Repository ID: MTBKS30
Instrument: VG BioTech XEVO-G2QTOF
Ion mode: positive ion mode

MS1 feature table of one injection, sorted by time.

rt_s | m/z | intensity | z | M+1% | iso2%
655 | 378.359 | 1.3e2 | - | - | -
656 | 460.316 | 2.7e2 | - | - | -
656 | 591.384 | 2.5e2 | - | - | -
656 | 97.101 | 1.6e2 | - | - | -
656 | 715.195 | 1.6e2 | - | - | -
656 | 658.509 | 1.3e2 | - | - | -
656 | 89.508 | 1.3e2 | - | - | -
657 | 153.127 | 3.8e2 | - | - | -
657 | 279.090 | 3.1e2 | - | - | -
657 | 635.405 | 2.0e2 | - | - | -
657 | 431.317 | 1.8e2 | - | - | -
657 | 195.121 | 1.7e2 | - | - | -
657 | 90.506 | 1.5e2 | - | - | -
657 | 241.217 | 1.4e2 | - | - | -
657 | 295.226 | 2.6e2 | - | - | -
657 | 526.440 | 2.3e2 | - | - | -
657 | 321.220 | 1.9e2 | - | - | -
657 | 235.133 | 1.8e2 | - | - | -
657 | 350.331 | 1.7e2 | - | - | -
657 | 615.400 | 1.6e2 | - | - | -
657 | 109.102 | 1.6e2 | - | - | -
657 | 111.116 | 1.4e2 | - | - | -
657 | 417.292 | 1.2e2 | - | - | -
658 | 377.320 | 4.0e2 | - | - | -
658 | 182.986 | 2.3e2 | - | - | -
658 | 137.132 | 2.2e2 | - | - | -
658 | 189.962 | 2.0e2 | - | - | -
658 | 269.244 | 1.6e2 | - | - | -
658 | 518.360 | 1.6e2 | - | - | -
658 | 509.399 | 1.5e2 | - | - | -
658 | 422.382 | 1.5e2 | - | - | -
658 | 223.997 | 1.4e2 | - | - | -
658 | 279.160 | 1.3e2 | - | - | -
658 | 282.283 | 1.2e2 | - | - | -
659 | 293.212 | 2.4e2 | - | - | -
659 | 111.520 | 1.4e2 | - | - | -
659 | 198.154 | 1.2e2 | - | - | -
659 | 438.379 | 3.6e2 | - | - | -
659 | 268.274 | 3.6e2 | - | - | -
659 | 255.227 | 2.4e2 | - | - | -
659 | 181.122 | 2.1e2 | - | - | -
659 | 394.348 | 2.0e2 | - | - | -
659 | 311.299 | 1.4e2 | - | - | -
660 | 635.417 | 1.8e2 | - | - | -
660 | 549.188 | 1.4e2 | - | - | -
660 | 295.235 | 1.1e2 | - | - | -
661 | 333.297 | 3.4e2 | - | - | -
661 | 268.079 | 2.2e2 | - | - | -
661 | 482.398 | 2.2e2 | 1 | 48 | -
661 | 384.343 | 1.3e2 | - | - | -
662 | 295.222 | 2.6e2 | - | - | -
662 | 279.156 | 2.3e2 | - | - | -
662 | 367.194 | 1.9e2 | - | - | -
662 | 381.242 | 1.4e2 | - | - | -
662 | 356.345 | 3.9e2 | - | - | -
662 | 268.086 | 2.1e2 | - | - | -
662 | 151.097 | 1.6e2 | - | - | -
662 | 565.150 | 1.3e2 | - | - | -
664 | 110.021 | 2.9e2 | - | - | -
664 | 611.324 | 2.8e2 | - | - | -
664 | 391.280 | 2.2e2 | - | - | -
664 | 279.096 | 2.0e2 | - | - | -
664 | 354.408 | 1.9e2 | - | - | -
665 | 620.248 | 3.5e2 | - | - | -
665 | 100.075 | 3.3e2 | - | - | -
665 | 315.258 | 2.4e2 | - | - | -
665 | 102.073 | 1.7e2 | - | - | -
665 | 251.188 | 1.6e2 | - | - | -
665 | 198.149 | 1.2e2 | - | - | -
666 | 112.017 | 3.2e2 | - | - | -
666 | 265.255 | 1.6e2 | - | - | -
666 | 169.086 | 1.3e2 | - | - | -
666 | 179.062 | 1.3e2 | - | - | -
666 | 511.272 | 1.2e2 | - | - | -
667 | 142.100 | 2.9e2 | - | - | -
667 | 284.290 | 2.3e2 | - | - | -
667 | 114.092 | 1.6e2 | - | - | -
667 | 233.080 | 1.4e2 | - | - | -
668 | 207.159 | 3.5e2 | - | - | -
668 | 200.162 | 2.1e2 | - | - | -
668 | 343.230 | 1.7e2 | - | - | -
669 | 170.097 | 2.5e2 | - | - | -
669 | 349.176 | 1.8e2 | - | - | -
669 | 415.187 | 1.4e2 | - | - | -
669 | 189.956 | 1.4e2 | - | - | -
669 | 289.142 | 2.9e2 | - | - | -
669 | 102.071 | 2.7e2 | - | - | -
669 | 353.208 | 2.3e2 | - | - | -
669 | 345.245 | 1.8e2 | - | - | -
669 | 391.289 | 1.8e2 | - | - | -
669 | 112.086 | 1.7e2 | - | - | -
669 | 564.402 | 1.2e2 | - | - | -
670 | 281.244 | 3.5e2 | - | - | -
670 | 198.152 | 2.7e2 | - | - | -
670 | 235.186 | 2.0e2 | - | - | -
670 | 187.124 | 2.5e2 | - | - | -
670 | 226.181 | 2.0e2 | - | - | -
670 | 256.267 | 1.9e2 | - | - | -
670 | 811.427 | 1.7e2 | - | - | -
672 | 270.275 | 2.8e2 | - | - | -
672 | 200.167 | 2.6e2 | - | - | -
672 | 482.400 | 1.4e2 | - | - | -
672 | 397.165 | 1.2e2 | - | - | -
673 | 184.985 | 3.2e2 | - | - | -
673 | 367.191 | 2.0e2 | - | - | -
673 | 351.186 | 1.2e2 | - | - | -
674 | 501.108 | 2.0e2 | - | - | -
674 | 429.305 | 1.7e2 | - | - | -
674 | 385.271 | 1.5e2 | - | - | -
674 | 158.114 | 1.5e2 | - | - | -
674 | 198.147 | 1.4e2 | - | - | -
674 | 354.409 | 2.5e2 | - | - | -
674 | 103.956 | 1.4e2 | - | - | -
674 | 140.107 | 1.3e2 | - | - | -
675 | 254.153 | 2.8e2 | - | - | -
675 | 191.960 | 1.9e2 | - | - | -
675 | 335.208 | 1.4e2 | - | - | -
675 | 88.075 | 1.4e2 | - | - | -
676 | 365.174 | 2.1e2 | - | - | -
676 | 189.961 | 1.7e2 | - | - | -
676 | 136.021 | 3.2e2 | - | - | -
676 | 236.142 | 3.2e2 | - | - | -
676 | 235.177 | 2.7e2 | - | - | -
676 | 251.187 | 1.9e2 | - | - | -
676 | 233.081 | 1.8e2 | - | - | -
677 | 129.063 | 1.2e2 | - | - | -
678 | 184.134 | 3.1e2 | - | - | -
678 | 384.337 | 3.1e2 | - | - | -
678 | 70.065 | 2.2e2 | - | - | -
678 | 151.094 | 1.6e2 | - | - | -
678 | 281.250 | 1.4e2 | - | - | -
681 | 381.170 | 1.7e2 | - | - | -
681 | 130.122 | 1.3e2 | - | - | -
681 | 295.133 | 1.2e2 | - | - | -
681 | 124.089 | 2.8e2 | - | - | -
681 | 200.130 | 2.4e2 | - | - | -
681 | 158.153 | 1.7e2 | - | - | -
682 | 254.158 | 2.6e2 | - | - | -
682 | 184.130 | 2.0e2 | - | - | -
682 | 565.150 | 3.1e2 | - | - | -
682 | 170.096 | 2.5e2 | - | - | -
682 | 234.963 | 2.2e2 | - | - | -
682 | 235.136 | 2.1e2 | - | - | -
682 | 526.224 | 1.7e2 | - | - | -
683 | 633.131 | 1.4e2 | - | - | -
683 | 149.027 | 1.4e2 | - | - | -
683 | 207.165 | 1.4e2 | - | - | -
684 | 606.277 | 2.9e2 | - | - | -
684 | 231.100 | 2.4e2 | - | - | -
684 | 233.082 | 1.6e2 | - | - | -
684 | 184.983 | 1.2e2 | - | - | -
684 | 236.145 | 2.5e2 | - | - | -
684 | 413.168 | 1.2e2 | - | - | -
686 | 335.196 | 3.6e2 | - | - | -
686 | 365.174 | 3.3e2 | - | - | -
686 | 565.166 | 1.8e2 | - | - | -
686 | 525.205 | 1.7e2 | - | - | -
686 | 381.161 | 1.3e2 | - | - | -
686 | 337.216 | 2.0e2 | - | - | -
686 | 610.180 | 1.4e2 | - | - | -
686 | 102.089 | 1.3e2 | - | - | -
686 | 566.157 | 1.2e2 | - | - | -
687 | 254.157 | 3.2e2 | - | - | -
687 | 279.096 | 1.5e2 | - | - | -
687 | 132.137 | 1.3e2 | - | - | -
689 | 310.310 | 3.6e2 | - | - | -
689 | 225.166 | 2.1e2 | - | - | -
689 | 367.178 | 1.6e2 | - | - | -
689 | 200.161 | 1.5e2 | - | - | -
689 | 231.095 | 1.1e2 | - | - | -
689 | 167.034 | 3.4e2 | - | - | -
689 | 235.183 | 2.9e2 | - | - | -
689 | 158.118 | 1.8e2 | - | - | -
689 | 534.825 | 1.3e2 | - | - | -
690 | 512.302 | 3.7e2 | 2 | 52 | -
690 | 898.591 | 2.6e2 | - | - | -
690 | 565.143 | 2.6e2 | - | - | -
690 | 254.147 | 2.1e2 | - | - | -
690 | 136.021 | 2.0e2 | - | - | -
690 | 275.128 | 1.9e2 | - | - | -
690 | 479.830 | 1.5e2 | - | - | -
690 | 365.153 | 1.4e2 | - | - | -
691 | 897.610 | 3.4e2 | - | - | -
691 | 556.332 | 2.4e2 | - | - | -
691 | 112.087 | 2.2e2 | - | - | -
691 | 371.316 | 2.0e2 | - | - | -
691 | 513.298 | 1.9e2 | 2 | 41 | -
691 | 363.157 | 1.4e2 | - | - | -
691 | 189.960 | 1.4e2 | - | - | -
692 | 279.161 | 1.9e2 | - | - | -
692 | 112.018 | 1.4e2 | - | - | -
692 | 524.352 | 1.2e2 | - | - | -
692 | 338.348 | 2.3e2 | - | - | -
692 | 233.076 | 2.0e2 | - | - | -
692 | 187.123 | 1.9e2 | - | - | -
693 | 722.482 | 3.1e2 | 1 | 54 | -
693 | 236.963 | 2.3e2 | - | - | -
693 | 723.138 | 2.2e2 | - | - | -
693 | 744.598 | 1.9e2 | - | - | -
693 | 565.155 | 1.6e2 | - | - | -
693 | 409.166 | 1.5e2 | - | - | -
693 | 102.093 | 1.3e2 | - | - | -
693 | 365.168 | 2.3e2 | - | - | -
693 | 810.525 | 2.2e2 | - | - | -
693 | 854.548 | 2.2e2 | - | - | -
693 | 502.329 | 1.2e2 | - | - | -
694 | 534.317 | 2.6e2 | - | - | -
694 | 810.552 | 2.5e2 | 1 | 77 | -
694 | 788.605 | 2.1e2 | - | - | -
694 | 234.959 | 1.7e2 | - | - | -
694 | 129.112 | 1.7e2 | - | - | -
694 | 899.603 | 1.4e2 | - | - | -
695 | 700.551 | 3.9e2 | - | - | -
695 | 351.194 | 3.8e2 | - | - | -
695 | 254.152 | 3.3e2 | - | - | -
695 | 811.526 | 2.0e2 | - | - | -
695 | 657.535 | 1.5e2 | - | - | -
697 | 766.525 | 2.7e2 | - | - | -
697 | 590.425 | 2.1e2 | - | - | -
697 | 480.429 | 2.1e2 | - | - | -
697 | 171.154 | 1.4e2 | - | - | -
697 | 612.506 | 3.3e2 | - | - | -
697 | 351.190 | 3.1e2 | - | - | -
697 | 502.370 | 1.6e2 | - | - | -
697 | 231.102 | 1.6e2 | - | - | -
697 | 198.149 | 1.5e2 | - | - | -
697 | 130.158 | 3.9e2 | - | - | -
697 | 158.115 | 1.4e2 | - | - | -
697 | 202.172 | 1.3e2 | - | - | -
698 | 590.407 | 2.4e2 | - | - | -
698 | 381.173 | 1.6e2 | - | - | -
698 | 568.471 | 1.3e2 | - | - | -
698 | 501.360 | 3.5e2 | - | - | -
698 | 233.078 | 3.4e2 | - | - | -
698 | 678.448 | 2.2e2 | - | - | -
698 | 353.208 | 2.2e2 | - | - | -
698 | 524.447 | 1.9e2 | - | - | -
698 | 501.843 | 1.8e2 | - | - | -
698 | 182.189 | 1.6e2 | - | - | -
698 | 480.420 | 1.4e2 | - | - | -
698 | 526.224 | 1.2e2 | - | - | -
698 | 941.597 | 1.2e2 | - | - | -
698 | 722.514 | 1.2e2 | - | - | -
699 | 897.591 | 2.6e2 | - | - | -
700 | 765.532 | 3.1e2 | - | - | -
700 | 170.094 | 2.1e2 | - | - | -
700 | 369.198 | 1.6e2 | - | - | -
700 | 154.142 | 1.6e2 | - | - | -
700 | 383.179 | 1.4e2 | - | - | -
700 | 234.962 | 2.8e2 | - | - | -
700 | 501.344 | 2.2e2 | - | - | -
700 | 231.098 | 2.1e2 | - | - | -
700 | 354.404 | 1.9e2 | - | - | -
700 | 425.156 | 1.9e2 | - | - | -
700 | 377.135 | 1.2e2 | - | - | -
701 | 171.146 | 3.3e2 | - | - | -
701 | 143.121 | 2.2e2 | - | - | -
701 | 189.961 | 1.5e2 | - | - | -
701 | 122.922 | 1.4e2 | - | - | -
701 | 381.159 | 1.3e2 | - | - | -
701 | 222.850 | 1.2e2 | - | - | -
702 | 367.189 | 3.8e2 | - | - | -
702 | 207.159 | 2.1e2 | - | - | -
702 | 441.297 | 1.6e2 | - | - | -
702 | 200.127 | 3.5e2 | - | - | -
702 | 240.163 | 3.2e2 | - | - | -
702 | 765.525 | 1.8e2 | - | - | -
702 | 281.250 | 1.6e2 | - | - | -
702 | 112.018 | 1.4e2 | - | - | -
703 | 233.081 | 1.9e2 | - | - | -
703 | 422.296 | 1.8e2 | - | - | -
703 | 678.459 | 1.4e2 | - | - | -
703 | 809.518 | 1.4e2 | - | - | -
703 | 279.095 | 1.3e2 | - | - | -
705 | 153.136 | 4.0e2 | - | - | -
705 | 254.155 | 3.9e2 | - | - | -
705 | 337.212 | 2.7e2 | - | - | -
705 | 275.128 | 2.1e2 | - | - | -
705 | 413.176 | 1.4e2 | - | - | -
705 | 385.197 | 1.4e2 | - | - | -
705 | 565.150 | 2.0e2 | - | - | -
705 | 235.184 | 1.6e2 | - | - | -
705 | 420.311 | 1.5e2 | - | - | -
706 | 526.230 | 1.5e2 | - | - | -
706 | 397.156 | 1.3e2 | - | - | -
706 | 129.067 | 1.2e2 | - | - | -
706 | 240.159 | 3.5e2 | - | - | -
706 | 638.411 | 2.0e2 | - | - | -
706 | 59.060 | 1.2e2 | - | - | -
707 | 122.925 | 2.2e2 | - | - | -
707 | 351.202 | 1.6e2 | - | - | -
707 | 112.085 | 1.3e2 | - | - | -
707 | 429.237 | 2.0e2 | - | - | -
707 | 189.959 | 1.5e2 | - | - | -
708 | 351.187 | 3.9e2 | - | - | -
708 | 184.982 | 1.9e2 | - | - | -
708 | 236.963 | 1.5e2 | - | - | -
708 | 338.343 | 1.4e2 | - | - | -
708 | 231.104 | 1.3e2 | - | - | -
708 | 240.163 | 2.5e2 | - | - | -
709 | 347.183 | 2.1e2 | - | - | -
709 | 233.074 | 1.8e2 | - | - | -
709 | 142.096 | 1.5e2 | - | - | -
709 | 422.308 | 1.2e2 | - | - | -
710 | 337.204 | 1.5e2 | - | - | -
710 | 837.506 | 1.4e2 | - | - | -
710 | 441.257 | 1.4e2 | - | - | -
710 | 399.190 | 2.4e2 | - | - | -
710 | 433.327 | 1.3e2 | - | - | -
711 | 202.179 | 3.7e2 | - | - | -
711 | 525.209 | 1.9e2 | - | - | -
711 | 170.094 | 2.8e2 | - | - | -
711 | 187.123 | 2.1e2 | - | - | -
711 | 349.190 | 1.4e2 | - | - | -
712 | 122.923 | 2.0e2 | - | - | -
712 | 231.096 | 1.9e2 | - | - | -
712 | 235.182 | 1.8e2 | - | - | -
712 | 139.910 | 1.7e2 | - | - | -
712 | 132.139 | 1.7e2 | - | - | -
712 | 381.167 | 1.2e2 | - | - | -
712 | 129.111 | 1.2e2 | - | - | -
713 | 136.021 | 1.8e2 | - | - | -
713 | 337.215 | 1.7e2 | - | - | -
714 | 351.194 | 3.7e2 | - | - | -
714 | 525.225 | 3.1e2 | 1 | 47 | -
714 | 182.189 | 2.1e2 | - | - | -
714 | 369.202 | 1.4e2 | - | - | -
715 | 881.606 | 3.8e2 | - | - | -
715 | 234.960 | 2.6e2 | - | - | -
715 | 111.020 | 2.6e2 | - | - | -
715 | 231.106 | 1.8e2 | - | - | -
715 | 565.141 | 1.2e2 | - | - | -
716 | 143.122 | 3.0e2 | - | - | -
716 | 353.202 | 2.2e2 | - | - | -
716 | 187.126 | 2.1e2 | - | - | -
716 | 225.168 | 1.6e2 | - | - | -
716 | 527.315 | 1.5e2 | - | - | -
716 | 136.018 | 1.4e2 | - | - | -
716 | 526.319 | 2.9e2 | 2 | 78 | -
716 | 170.096 | 2.1e2 | - | - | -
716 | 493.838 | 1.7e2 | - | - | -
716 | 970.637 | 1.4e2 | - | - | -
717 | 548.840 | 2.2e2 | - | - | -
717 | 236.959 | 3.5e2 | - | - | -
717 | 969.647 | 3.0e2 | - | - | -
717 | 548.330 | 2.4e2 | - | - | -
717 | 231.101 | 2.2e2 | - | - | -
717 | 130.155 | 1.5e2 | - | - | -
717 | 86.076 | 1.5e2 | - | - | -
717 | 70.064 | 1.4e2 | - | - | -
717 | 1013.674 | 1.3e2 | - | - | -
717 | 429.244 | 1.2e2 | - | - | -
718 | 363.161 | 2.1e2 | - | - | -
718 | 504.810 | 2.0e2 | - | - | -
718 | 275.123 | 1.6e2 | - | - | -
718 | 111.018 | 1.5e2 | - | - | -
718 | 146.976 | 2.2e2 | - | - | -
718 | 236.966 | 1.6e2 | - | - | -
718 | 565.159 | 1.4e2 | - | - | -
718 | 728.576 | 1.2e2 | - | - | -
718 | 184.135 | 1.1e2 | - | - | -
719 | 235.177 | 2.4e2 | - | - | -
719 | 129.066 | 1.8e2 | - | - | -
719 | 795.532 | 1.3e2 | - | - | -
719 | 103.957 | 1.2e2 | - | - | -
719 | 184.984 | 1.2e2 | - | - | -
719 | 482.292 | 3.1e2 | - | - | -
719 | 354.409 | 2.4e2 | - | - | -
719 | 794.558 | 2.2e2 | - | - | -
719 | 504.802 | 1.7e2 | - | - | -
719 | 207.155 | 1.6e2 | - | - | -
719 | 334.052 | 1.2e2 | - | - | -
719 | 333.171 | 1.1e2 | - | - | -
719 | 705.498 | 3.5e2 | 1 | 70 | -
719 | 617.439 | 3.1e2 | 1 | 48 | -
719 | 925.629 | 2.6e2 | - | - | -
719 | 200.125 | 2.0e2 | - | - | -
719 | 202.174 | 1.4e2 | - | - | -
719 | 399.182 | 1.4e2 | - | - | -
719 | 794.526 | 1.3e2 | - | - | -
721 | 111.019 | 3.4e2 | - | - | -
721 | 351.188 | 2.8e2 | - | - | -
721 | 102.073 | 1.6e2 | - | - | -
721 | 191.960 | 1.4e2 | - | - | -
721 | 526.239 | 1.2e2 | - | - | -
722 | 661.472 | 3.4e2 | - | - | -
722 | 202.180 | 2.4e2 | - | - | -
722 | 838.576 | 1.6e2 | - | - | -
722 | 640.544 | 1.5e2 | - | - | -
722 | 379.150 | 1.3e2 | - | - | -
722 | 352.190 | 1.2e2 | - | - | -
722 | 143.126 | 3.1e2 | - | - | -
722 | 750.519 | 2.3e2 | 1 | 69 | -
722 | 139.911 | 2.1e2 | - | - | -
722 | 111.092 | 1.7e2 | - | - | -
722 | 926.622 | 1.6e2 | - | - | -
723 | 240.159 | 3.0e2 | - | - | -
723 | 705.474 | 2.8e2 | - | - | -
723 | 661.461 | 3.8e2 | 1 | 41 | -
723 | 640.518 | 1.2e2 | - | - | -
